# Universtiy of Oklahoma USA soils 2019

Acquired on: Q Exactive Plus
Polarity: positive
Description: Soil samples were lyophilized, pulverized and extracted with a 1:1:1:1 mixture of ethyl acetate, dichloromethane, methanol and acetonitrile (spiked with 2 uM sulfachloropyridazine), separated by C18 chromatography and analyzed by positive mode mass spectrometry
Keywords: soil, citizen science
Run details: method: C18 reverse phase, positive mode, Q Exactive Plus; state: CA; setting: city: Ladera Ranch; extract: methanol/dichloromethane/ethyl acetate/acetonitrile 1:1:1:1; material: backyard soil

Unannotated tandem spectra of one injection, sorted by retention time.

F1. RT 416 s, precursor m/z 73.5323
50.1908:11%
54.1267:12%
56.0502:100%
57.0342:27%
71.5366:29%

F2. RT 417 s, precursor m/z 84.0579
56.0502:60%
84.0560:100%

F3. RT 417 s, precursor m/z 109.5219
69.0453:4%
72.9377:3%
77.9992:14%
86.0068:5%
87.0045:100%
90.9479:4%
96.0097:11%
98.0137:4%

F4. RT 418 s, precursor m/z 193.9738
58.0658:26%
107.0493:18%
135.0440:100%
152.9471:3%
170.9574:4%

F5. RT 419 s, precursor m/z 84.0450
56.0502:21%
61.9711:1%
84.0448:100%

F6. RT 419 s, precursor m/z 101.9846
56.9655:100%
70.0132:16%
79.0184:48%
88.0235:26%

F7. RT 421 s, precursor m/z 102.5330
56.9655:100%
70.0130:13%
79.0184:41%
88.0235:26%

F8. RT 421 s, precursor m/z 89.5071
54.1244:5%
57.0937:6%
60.6220:6%
62.2303:7%
68.7776:5%
69.1568:5%
71.1682:13%
72.0813:100%
77.9558:6%
87.7618:6%

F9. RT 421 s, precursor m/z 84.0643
56.0502:100%

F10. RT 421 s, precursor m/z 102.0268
56.9655:100%
70.0131:12%
79.0184:47%
88.0235:20%

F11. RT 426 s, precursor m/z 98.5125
55.0550:2%
56.9655:100%
57.0454:10%
70.0657:4%
70.9737:8%

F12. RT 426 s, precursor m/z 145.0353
60.9873:3%
62.9297:41%
78.9975:8%
84.9598:5%
97.0079:13%
103.9558:10%
104.0092:3%
121.9662:80%
122.0194:100%
145.0352:26%

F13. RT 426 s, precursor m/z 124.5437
83.0609:100%
84.0450:14%
84.0562:21%
107.0605:27%

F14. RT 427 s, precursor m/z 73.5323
56.0502:100%
57.0341:51%
60.9646:12%
71.5373:24%

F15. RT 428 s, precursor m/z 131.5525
60.9872:2%
69.0705:4%
80.9931:2%
86.0968:100%
97.0080:3%
99.0035:27%
122.0194:43%

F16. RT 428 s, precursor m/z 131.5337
69.0704:3%
78.9974:3%
86.0968:100%
97.0078:7%
99.0034:22%
122.0193:51%

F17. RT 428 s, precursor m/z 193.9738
58.0658:26%
107.0494:20%
135.0440:100%
170.9580:3%

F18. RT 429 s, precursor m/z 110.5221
56.9654:8%
60.0450:3%
69.0452:6%
70.0657:3%
72.9376:6%
77.9993:11%
79.0185:4%
87.0045:100%
88.0046:23%
88.0235:9%
90.9481:4%
93.0453:3%
96.0096:13%
97.0098:13%
97.0285:3%
99.0139:7%

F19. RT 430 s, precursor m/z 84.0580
56.0502:59%
81.0419:3%
84.0560:100%

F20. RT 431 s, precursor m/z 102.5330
56.9655:100%
70.0132:11%
79.0184:49%
88.0236:14%

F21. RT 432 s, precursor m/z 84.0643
56.0502:100%
61.0499:5%
67.0547:6%
78.9299:5%

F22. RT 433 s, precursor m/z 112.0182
56.0503:7%
56.9654:28%
61.0404:8%
77.0133:43%
86.0185:12%
89.0024:100%
98.0074:43%
100.0290:9%
112.0182:9%

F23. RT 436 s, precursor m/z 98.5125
53.0345:2%
56.9655:100%
57.0453:12%

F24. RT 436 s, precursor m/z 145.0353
60.9871:3%
62.9297:45%
72.9413:2%
78.9975:3%
84.9602:3%
97.0080:13%
103.9558:15%
104.0095:3%
121.9662:100%
122.0193:84%
140.0293:3%
145.0353:23%

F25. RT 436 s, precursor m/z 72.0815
55.0187:3%
55.0550:27%
57.0579:8%
65.4160:2%
69.1201:1%
69.9055:14%
72.0813:100%

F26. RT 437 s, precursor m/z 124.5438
83.0609:100%
84.0449:15%
84.0561:26%
107.0607:34%

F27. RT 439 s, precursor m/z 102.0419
56.9655:100%
70.0131:14%
79.0184:53%
88.0236:22%

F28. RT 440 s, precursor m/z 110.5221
56.9655:7%
69.0453:6%
72.9378:6%
77.9992:11%
79.0185:3%
83.0608:3%
87.0044:100%
88.0046:23%
88.0234:7%
90.9483:5%
93.0454:2%
96.0096:13%
97.0099:15%
99.0140:8%

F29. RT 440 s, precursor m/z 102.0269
56.9655:100%
70.0132:13%
79.0184:47%
88.0236:23%

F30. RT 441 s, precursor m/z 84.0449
56.0502:17%
84.0448:100%
